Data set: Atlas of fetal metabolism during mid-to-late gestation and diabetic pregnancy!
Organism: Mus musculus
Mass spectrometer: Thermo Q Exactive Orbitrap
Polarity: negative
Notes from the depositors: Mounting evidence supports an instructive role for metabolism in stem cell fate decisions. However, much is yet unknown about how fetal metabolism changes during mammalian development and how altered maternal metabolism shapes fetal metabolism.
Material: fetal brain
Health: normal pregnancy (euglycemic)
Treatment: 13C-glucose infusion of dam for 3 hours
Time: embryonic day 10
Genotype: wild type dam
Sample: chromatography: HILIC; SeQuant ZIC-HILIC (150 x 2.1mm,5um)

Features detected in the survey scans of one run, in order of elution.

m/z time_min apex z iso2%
281.070 9.94 2.1e4 - -
232.952 9.94 2.1e4 - -
335.101 9.94 1.9e4 - -
230.904 9.94 1.5e4 - -
234.925 9.94 1.5e4 - -
224.019 9.94 1.4e4 - -
165.029 9.94 1.4e4 - -
223.024 9.94 1.4e4 - -
316.875 9.94 1.3e4 - -
145.949 9.94 1.2e4 - -
300.902 9.94 1.2e4 - -
358.856 9.94 9.6e3 - -
118.950 10.00 1.8e5 - -
288.083 10.00 1.1e5 - -
234.913 10.00 1.1e5 - -
330.901 10.00 1.1e5 - -
136.961 10.00 8.5e4 - -
312.890 10.00 7.7e4 - -
348.911 10.00 6.8e4 1 -
136.948 10.00 6.5e4 - -
238.910 10.00 6.3e4 - -
196.928 10.00 5.5e4 - -
402.010 10.00 5.2e4 - -
260.892 10.00 4.1e4 - -
145.013 10.00 4.0e4 - -
294.905 10.00 3.3e4 - -
270.934 10.00 3.0e4 - -
253.923 10.00 2.7e4 - -
254.919 10.00 2.5e4 - -
214.939 10.00 2.4e4 - -
426.889 10.00 2.4e4 - -
408.878 10.00 2.2e4 - -
331.900 10.00 1.9e4 - -
396.853 10.00 1.9e4 - -
294.867 10.00 1.8e4 - -
260.910 10.00 1.5e4 - -
167.943 10.00 1.5e4 - -
390.868 10.00 1.5e4 - -
181.025 10.00 1.4e4 - -
235.912 10.00 1.2e4 - -
267.075 10.00 1.1e4 - -
313.890 10.00 1.0e4 - -
210.991 10.00 1.0e4 - -
276.866 10.00 1.0e4 - -
138.946 10.00 9.3e3 - -
146.045 10.06 1.7e5 - -
190.035 10.06 1.7e5 - -
338.066 10.06 7.1e4 - -
182.008 10.06 6.6e4 - -
182.974 10.06 5.8e4 - -
168.980 10.06 4.8e4 - -
289.067 10.06 4.4e4 - -
201.135 10.06 4.2e4 - -
238.897 10.06 3.2e4 - -
217.071 10.06 2.7e4 - -
278.920 10.06 2.5e4 - -
195.007 10.06 1.9e4 - -
195.050 10.06 1.9e4 - -
240.889 10.06 1.6e4 - -
278.890 10.06 1.5e4 - -
307.995 10.06 1.4e4 - -
174.954 10.06 1.4e4 - -
264.908 10.06 1.4e4 - -
330.039 10.06 1.1e4 - -
222.999 10.06 1.0e4 - -
535.083 10.12 7.0e4 - -
744.083 10.12 4.0e4 - -
182.931 10.12 3.5e4 - -
371.538 10.12 2.2e4 - -
535.584 10.12 2.2e4 - -
411.089 10.12 1.9e4 - -
338.886 10.12 1.8e4 - -
307.151 10.12 1.8e4 - -
236.023 10.17 8.0e4 - -
165.039 10.17 7.2e4 - -
313.003 10.17 4.3e4 - -
306.066 10.17 2.6e4 - -
807.097 10.17 1.9e4 - -
185.029 10.17 1.8e4 - -
851.058 10.17 1.6e4 - -
210.033 10.17 1.4e4 - -
156.004 10.23 1.2e5 - -
731.102 10.23 1.1e5 1 -
340.930 10.23 1.0e5 1 -
655.109 10.23 5.9e4 - -
353.004 10.23 4.5e4 - -
753.083 10.23 3.9e4 - -
649.095 10.23 3.2e4 - -
374.951 10.23 3.2e4 - -
112.014 10.23 3.2e4 - -
829.078 10.23 3.1e4 - -
747.068 10.23 2.4e4 - -
275.088 10.23 2.4e4 - -
667.063 10.23 2.3e4 - -
390.980 10.23 2.1e4 - -
677.090 10.23 1.6e4 - -
822.230 10.23 1.6e4 - -
671.075 10.23 1.6e4 - -
198.014 10.23 1.6e4 - -
123.901 10.23 1.2e4 - -
312.008 10.23 1.0e4 - -
171.076 10.23 9.5e3 - -
198.991 10.23 9.0e3 - -
228.920 10.29 1.1e5 - -
110.969 10.29 8.7e4 - -
366.926 10.29 7.5e4 - -
208.946 10.29 6.5e4 - -
209.975 10.29 6.1e4 - -
588.073 10.29 6.1e4 1 -
88.964 10.29 3.7e4 - -
150.961 10.29 3.3e4 - -
89.009 10.29 3.3e4 - -
263.952 10.29 3.3e4 - -
264.950 10.29 3.2e4 - -
201.040 10.29 3.1e4 - -
289.948 10.29 2.8e4 - -
610.111 10.29 2.6e4 - -
230.928 10.29 2.2e4 - -
290.946 10.29 1.9e4 - -
365.930 10.29 1.9e4 - -
184.936 10.29 1.8e4 - -
300.075 10.29 1.8e4 - -
246.931 10.29 1.7e4 - -
132.994 10.29 1.6e4 - -
254.981 10.29 1.6e4 - -
198.003 10.29 1.5e4 - -
281.051 10.29 1.4e4 - -
130.041 10.29 7.6e3 - -
182.896 10.34 7.7e4 - -
287.953 10.34 7.3e4 - -
169.984 10.34 6.9e4 - -
261.072 10.34 6.8e4 - -
270.939 10.34 6.0e4 - -
246.061 10.34 3.8e4 - -
244.952 10.34 2.2e4 - -
203.055 10.34 2.0e4 - -
269.942 10.34 1.7e4 - -
114.018 10.34 1.2e4 - -
131.070 10.34 9.6e3 - -
208.937 10.40 9.5e4 - -
247.056 10.40 4.3e4 - -
204.998 10.40 2.6e4 - -
230.917 10.40 1.0e4 - -
231.050 10.40 7.1e3 - -
264.942 10.46 1.3e5 - -
308.047 10.46 1.1e5 - -
196.931 10.46 8.1e4 - -
96.984 10.46 6.7e4 - -
96.933 10.46 6.2e4 - -
336.867 10.46 6.1e4 - -
218.904 10.46 4.9e4 - -
97.958 10.46 4.8e4 - -
314.876 10.46 4.5e4 - -
267.952 10.46 3.9e4 - -
336.877 10.46 3.5e4 - -
314.885 10.46 3.2e4 - -
79.956 10.46 3.0e4 - -
99.007 10.46 2.5e4 - -
344.028 10.46 2.4e4 - -
294.895 10.46 2.1e4 - -
232.874 10.46 2.0e4 - -
218.913 10.46 1.8e4 - -
170.992 10.46 1.7e4 - -
120.936 10.46 1.3e4 - -
332.880 10.46 1.3e4 - -
374.862 10.46 1.1e4 - -
358.859 10.46 1.1e4 - -
158.081 10.46 1.0e4 - -
252.914 10.52 1.7e5 - -
254.903 10.52 1.0e5 - -
272.914 10.52 9.4e4 - -
158.933 10.52 8.4e4 - -
232.883 10.52 7.6e4 - -
195.926 10.52 7.3e4 - -
238.900 10.52 6.2e4 - -
238.891 10.52 5.8e4 - -
152.916 10.52 5.4e4 - -
314.895 10.52 5.3e4 - -
136.939 10.52 4.3e4 - -
288.987 10.52 4.2e4 - -
330.891 10.52 4.2e4 - -
176.932 10.52 4.0e4 - -
175.936 10.52 3.4e4 - -
134.915 10.52 3.2e4 - -
192.909 10.52 3.1e4 - -
224.906 10.52 3.0e4 - -
254.865 10.52 3.0e4 - -
296.921 10.52 3.0e4 - -
136.951 10.52 2.6e4 - -
218.943 10.52 2.6e4 - -
374.898 10.52 2.6e4 - -
260.873 10.52 2.3e4 - -
253.914 10.52 2.1e4 - -
260.882 10.52 2.1e4 - -
330.029 10.52 2.0e4 - -
180.942 10.52 1.9e4 - -
358.849 10.52 1.7e4 - -
330.860 10.52 1.4e4 - -
261.149 10.52 1.3e4 - -
184.995 10.52 1.2e4 - -
